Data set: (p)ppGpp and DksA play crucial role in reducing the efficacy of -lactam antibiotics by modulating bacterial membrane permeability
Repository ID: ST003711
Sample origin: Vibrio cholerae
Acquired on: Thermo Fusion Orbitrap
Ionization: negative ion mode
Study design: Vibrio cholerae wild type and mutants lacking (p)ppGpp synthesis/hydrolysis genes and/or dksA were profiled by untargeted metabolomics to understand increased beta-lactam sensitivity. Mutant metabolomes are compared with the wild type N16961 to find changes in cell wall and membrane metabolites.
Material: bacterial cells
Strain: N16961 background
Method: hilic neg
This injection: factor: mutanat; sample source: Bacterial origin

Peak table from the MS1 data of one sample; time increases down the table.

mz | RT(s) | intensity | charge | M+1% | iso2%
474.147 | 369 | 3.1e4 | - | - | -
421.035 | 369 | 2.3e4 | - | - | -
398.546 | 369 | 1.6e4 | - | - | -
373.554 | 369 | 8.6e3 | - | - | -
216.051 | 369 | 5.3e3 | - | - | -
481.097 | 370 | 5.5e4 | - | - | -
571.128 | 370 | 5.3e4 | - | - | -
683.226 | 370 | 3.9e4 | - | - | -
665.145 | 370 | 3.8e4 | - | - | -
719.202 | 370 | 3.6e4 | - | - | -
289.104 | 370 | 3.6e4 | - | - | -
439.086 | 370 | 3.3e4 | - | - | -
142.051 | 370 | 3.1e4 | - | - | -
363.611 | 370 | 3.0e4 | - | - | -
728.229 | 370 | 2.9e4 | 1 | 34 | -
405.092 | 370 | 2.8e4 | - | - | -
205.035 | 370 | 2.7e4 | - | - | -
398.053 | 370 | 2.5e4 | - | - | -
215.067 | 370 | 2.5e4 | - | - | -
274.105 | 370 | 2.5e4 | - | - | -
423.033 | 370 | 2.1e4 | - | - | -
485.092 | 370 | 1.9e4 | - | - | -
425.071 | 370 | 1.2e4 | - | - | -
384.115 | 370 | 9.8e3 | - | - | -
169.877 | 370 | 9.0e3 | - | - | -
304.115 | 372 | 5.5e4 | - | - | -
313.044 | 372 | 4.3e4 | - | - | -
603.661 | 372 | 3.3e4 | 2 | 56 | -
475.063 | 372 | 2.9e4 | - | - | -
271.034 | 372 | 2.9e4 | - | - | -
588.075 | 372 | 2.5e4 | - | - | -
451.018 | 372 | 1.9e4 | - | - | -
483.134 | 372 | 1.9e4 | - | - | -
329.031 | 372 | 1.7e4 | - | - | -
347.053 | 372 | 1.5e4 | - | - | -
765.101 | 372 | 1.1e4 | - | - | -
688.111 | 372 | 1.1e4 | - | - | -
112.040 | 372 | 9.7e3 | - | - | -
261.073 | 372 | 9.7e3 | - | - | -
318.512 | 374 | 4.9e4 | - | - | -
334.126 | 374 | 3.1e4 | - | - | -
482.102 | 374 | 3.1e4 | - | - | -
375.116 | 374 | 2.7e4 | - | - | -
504.208 | 374 | 2.4e4 | 2 | 58 | -
554.063 | 374 | 1.9e4 | 2 | 37 | -
442.053 | 374 | 1.8e4 | - | - | -
419.989 | 374 | 1.7e4 | - | - | -
638.031 | 374 | 1.6e4 | - | - | -
171.077 | 374 | 1.5e4 | - | - | -
283.105 | 374 | 1.5e4 | - | - | -
244.939 | 374 | 1.4e4 | - | - | -
372.616 | 374 | 1.1e4 | - | - | -
234.158 | 374 | 6.0e3 | - | - | -
300.049 | 376 | 5.7e4 | - | - | -
231.099 | 376 | 4.0e4 | - | - | -
347.040 | 376 | 3.9e4 | - | - | -
604.071 | 376 | 3.4e4 | - | - | -
220.971 | 376 | 2.2e4 | - | - | -
164.039 | 376 | 2.0e4 | - | - | -
222.942 | 376 | 2.0e4 | - | - | -
463.978 | 376 | 1.5e4 | - | - | -
410.028 | 376 | 1.4e4 | - | - | -
306.050 | 376 | 9.2e3 | - | - | -
135.031 | 376 | 7.8e3 | - | - | -
533.174 | 376 | 7.5e3 | - | - | -
361.067 | 376 | 6.4e3 | - | - | -
320.110 | 378 | 3.6e4 | - | - | -
444.033 | 378 | 2.9e4 | - | - | -
332.955 | 378 | 2.2e4 | - | - | -
127.051 | 378 | 1.9e4 | - | - | -
243.039 | 378 | 1.4e4 | - | - | -
169.877 | 378 | 1.1e4 | - | - | -
468.888 | 378 | 9.5e3 | - | - | -
306.939 | 378 | 9.4e3 | - | - | -
334.952 | 378 | 7.8e3 | - | - | -
808.119 | 378 | 6.8e3 | - | - | -
561.955 | 378 | 6.6e3 | - | - | -
500.658 | 378 | 6.1e3 | - | - | -
394.955 | 379 | 4.0e4 | - | - | -
420.022 | 379 | 2.7e4 | - | - | -
180.088 | 379 | 2.6e4 | - | - | -
402.011 | 379 | 2.4e4 | - | - | -
400.007 | 379 | 1.4e4 | - | - | -
326.989 | 379 | 1.4e4 | - | - | -
519.053 | 379 | 1.4e4 | - | - | -
445.016 | 379 | 1.2e4 | - | - | -
421.006 | 379 | 1.2e4 | - | - | -
497.984 | 379 | 1.0e4 | - | - | -
584.104 | 379 | 1.0e4 | - | - | -
95.025 | 379 | 8.0e3 | - | - | -
320.919 | 379 | 7.9e3 | - | - | -
213.004 | 379 | 7.6e3 | - | - | -
242.985 | 379 | 7.3e3 | - | - | -
514.914 | 379 | 6.7e3 | - | - | -
159.066 | 379 | 6.6e3 | - | - | -
177.092 | 379 | 5.4e3 | - | - | -
339.200 | 379 | 4.9e3 | - | - | -
649.101 | 381 | 4.8e4 | 1 | 21 | -
196.895 | 381 | 4.0e4 | - | - | -
306.067 | 381 | 4.0e4 | - | - | -
554.123 | 381 | 3.6e4 | - | - | -
492.932 | 381 | 3.4e4 | - | - | -
291.084 | 381 | 2.9e4 | - | - | -
505.989 | 381 | 2.9e4 | - | - | -
268.984 | 381 | 2.8e4 | - | - | -
282.963 | 381 | 2.7e4 | - | - | -
161.045 | 381 | 2.3e4 | - | - | -
236.957 | 381 | 2.2e4 | - | - | -
628.866 | 381 | 2.0e4 | - | - | -
98.974 | 381 | 1.9e4 | - | - | -
530.888 | 381 | 1.9e4 | - | - | -
113.035 | 381 | 1.6e4 | - | - | -
460.028 | 381 | 1.5e4 | - | - | -
454.977 | 381 | 1.5e4 | - | - | -
662.766 | 381 | 1.4e4 | - | - | -
229.023 | 381 | 1.1e4 | - | - | -
266.071 | 381 | 1.1e4 | - | - | -
378.981 | 381 | 1.0e4 | - | - | -
666.822 | 381 | 9.9e3 | - | - | -
333.029 | 381 | 9.0e3 | - | - | -
196.945 | 381 | 8.5e3 | - | - | -
421.076 | 381 | 7.9e3 | - | - | -
523.999 | 381 | 6.8e3 | - | - | -
135.971 | 381 | 6.7e3 | - | - | -
387.010 | 381 | 6.4e3 | - | - | -
221.067 | 381 | 5.0e3 | - | - | -
428.856 | 383 | 5.6e4 | - | - | -
178.973 | 383 | 4.8e4 | - | - | -
466.812 | 383 | 4.8e4 | - | - | -
564.789 | 383 | 3.3e4 | - | - | -
214.892 | 383 | 2.9e4 | - | - | -
349.982 | 383 | 2.9e4 | - | - | -
352.862 | 383 | 2.7e4 | - | - | -
709.122 | 383 | 2.7e4 | - | - | -
747.078 | 383 | 2.0e4 | - | - | -
180.931 | 383 | 2.0e4 | - | - | -
450.839 | 383 | 1.8e4 | - | - | -
385.066 | 383 | 1.8e4 | - | - | -
174.947 | 383 | 1.8e4 | - | - | -
700.722 | 383 | 1.6e4 | - | - | -
586.772 | 383 | 1.4e4 | - | - | -
548.815 | 383 | 1.3e4 | - | - | -
198.918 | 383 | 1.2e4 | - | - | -
738.678 | 383 | 1.2e4 | - | - | -
312.869 | 383 | 1.1e4 | - | - | -
390.901 | 383 | 9.2e3 | - | - | -
476.958 | 383 | 9.2e3 | - | - | -
482.962 | 383 | 8.2e3 | - | - | -
430.855 | 383 | 7.1e3 | - | - | -
667.065 | 383 | 7.1e3 | - | - | -
213.150 | 383 | 7.0e3 | - | - | -
785.033 | 383 | 6.4e3 | - | - | -
604.743 | 383 | 4.9e3 | - | - | -
304.061 | 383 | 4.5e3 | - | - | -
285.086 | 385 | 3.8e4 | - | - | -
272.066 | 385 | 3.1e4 | - | - | -
216.929 | 385 | 2.7e4 | - | - | -
272.162 | 385 | 2.5e4 | - | - | -
602.745 | 385 | 2.4e4 | - | - | -
442.017 | 385 | 2.1e4 | - | - | -
488.794 | 385 | 2.0e4 | - | - | -
640.701 | 385 | 1.6e4 | - | - | -
332.878 | 385 | 1.3e4 | - | - | -
210.065 | 385 | 1.2e4 | - | - | -
234.901 | 385 | 1.0e4 | - | - | -
96.960 | 385 | 1.0e4 | - | - | -
684.748 | 385 | 9.4e3 | - | - | -
468.810 | 385 | 9.2e3 | - | - | -
113.061 | 385 | 7.2e3 | - | - | -
191.108 | 385 | 6.9e3 | - | - | -
760.660 | 385 | 6.8e3 | - | - | -
776.634 | 385 | 5.6e3 | - | - | -
506.766 | 385 | 5.4e3 | - | - | -
504.768 | 386 | 2.9e4 | - | - | -
223.086 | 386 | 2.5e4 | - | - | -
327.071 | 386 | 1.3e4 | - | - | -
323.042 | 386 | 1.2e4 | - | - | -
350.825 | 386 | 1.1e4 | - | - | -
406.791 | 386 | 1.1e4 | - | - | -
542.724 | 386 | 8.0e3 | - | - | -
722.704 | 386 | 7.4e3 | - | - | -
246.950 | 386 | 7.3e3 | - | - | -
166.023 | 386 | 7.0e3 | - | - | -
125.035 | 386 | 6.9e3 | - | - | -
349.054 | 386 | 6.7e3 | - | - | -
141.092 | 386 | 6.3e3 | - | - | -
390.817 | 386 | 6.3e3 | - | - | -
121.039 | 386 | 4.8e3 | - | - | -
389.168 | 388 | 5.5e4 | - | - | -
128.035 | 388 | 4.1e4 | - | - | -
439.096 | 388 | 3.4e4 | - | - | -
172.899 | 388 | 2.4e4 | - | - | -
308.833 | 388 | 2.0e4 | - | - | -
624.727 | 388 | 1.2e4 | - | - | -
578.701 | 388 | 1.2e4 | - | - | -
562.727 | 388 | 1.1e4 | - | - | -
288.825 | 388 | 1.0e4 | - | - | -
110.036 | 388 | 7.0e3 | - | - | -
580.698 | 388 | 6.8e3 | - | - | -
616.657 | 388 | 5.4e3 | - | - | -
